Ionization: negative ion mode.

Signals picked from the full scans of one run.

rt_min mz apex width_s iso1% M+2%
9.83 146.938 1.5e1 3 - -
9.84 178.979 9.1e0 11 - -
9.84 160.908 4.1e0 5 - -
9.85 183.017 1.5e1 4 - -
9.86 173.874 1.1e1 4 - -
9.87 186.884 4.4e0 6 - -
9.88 118.995 6.1e0 4 - -
9.88 178.869 5.1e0 5 - -
9.89 122.891 6.1e0 4 - -
9.89 119.917 4.1e0 4 - -
9.89 132.904 2.0e0 6 - -
9.89 174.873 1.4e1 7 - -
9.89 208.841 7.3e0 4 - -
9.89 187.977 5.1e0 3 - -
9.89 209.843 4.1e0 6 - -
9.90 164.837 9.1e0 6 - -
9.90 244.799 3.0e0 4 - -
9.91 134.994 9.7e0 5 - -
9.92 102.949 2.6e1 25 - -
9.92 114.937 1.3e1 3 - -
9.92 143.871 8.1e0 4 - -
9.93 134.988 1.3e1 8 - -
9.94 125.876 3.7e1 5 - -
9.94 112.986 9.1e0 7 - -
9.95 197.809 2.4e1 7 - -
9.95 265.157 7.1e0 4 - -
9.96 145.929 1.0e1 5 - -
9.96 101.937 1.0e1 6 - -
9.96 171.931 3.2e0 4 - -
9.97 117.927 3.2e1 8 - -
9.97 162.838 2.2e1 5 - -
9.97 195.812 1.8e1 3 - -
9.97 162.985 1.6e1 14 - -
9.97 146.935 1.6e1 6 - -
9.98 137.010 3.6e1 15 - -
9.98 485.276 9.1e0 8 - -
9.98 216.861 7.3e0 4 - -
9.98 143.866 6.1e0 4 - -
9.98 114.955 4.5e0 4 - -
9.99 114.934 1.2e1 3 - -
9.99 141.866 9.1e0 10 - -
10.00 207.836 1.2e1 5 - -
10.00 144.919 1.4e1 2 - -
10.00 159.868 1.2e1 3 - -
10.00 168.834 1.0e1 5 - -
10.00 215.867 7.1e0 6 - -
10.00 218.866 6.8e0 4 - -
10.02 103.921 1.3e1 12 - -
10.02 172.828 1.0e1 5 - -
10.03 137.008 3.3e1 8 - -
10.03 127.872 2.9e1 10 - -
10.03 125.926 2.2e1 7 - -
10.03 163.844 1.0e1 5 - -
10.03 157.865 7.1e0 5 - -
10.03 406.265 4.4e0 6 - -
10.04 206.973 1.6e1 8 - -
10.04 187.847 7.7e0 6 - -
10.04 209.837 5.8e0 4 - -
10.05 174.878 1.4e1 6 - -
10.05 170.829 1.3e1 5 - -
10.05 112.985 4.1e0 3 - -
10.06 195.813 2.1e1 6 - -
10.06 161.864 1.8e1 6 - -
10.06 153.873 1.1e1 7 - -
10.06 103.924 1.1e1 3 - -
10.06 105.924 2.0e0 4 - -
10.07 272.790 8.1e0 3 - -
10.08 199.805 1.1e1 7 - -
10.08 114.937 1.1e1 11 - -
10.09 135.904 9.0e0 4 - -
10.09 159.871 8.8e0 4 - -
10.10 134.895 2.3e1 15 - -
10.10 141.872 1.2e1 4 - -
10.11 160.845 2.6e1 15 - -
10.11 197.810 2.5e1 14 - -
10.11 164.848 8.1e0 5 - -
10.11 118.927 1.3e1 5 - -
10.11 145.931 1.1e1 5 - -
10.11 187.850 9.1e0 6 - -
10.11 207.840 8.1e0 4 - -
10.12 136.886 1.1e1 9 - -
10.12 178.976 1.0e1 7 - -
10.12 112.987 8.1e0 4 - -
10.13 134.985 8.1e0 4 - -
10.13 215.872 7.1e0 4 - -
10.14 249.157 2.1e1 8 - -
10.14 206.979 1.3e1 6 - -
10.14 143.868 1.1e1 2 - -
10.14 122.897 8.0e0 2 - -
10.15 162.840 2.5e1 6 - -
10.15 103.919 1.2e1 6 - -
10.15 675.359 7.1e0 6 - -
10.16 177.852 6.0e0 6 - -
10.17 101.932 8.2e0 4 - -
10.19 127.868 2.4e1 5 - -
10.19 170.835 1.5e1 9 - -
10.19 183.017 1.0e1 6 - -
10.19 178.981 6.1e0 6 - -
10.20 118.931 1.1e1 5 - -
10.20 118.990 5.8e0 4 - -
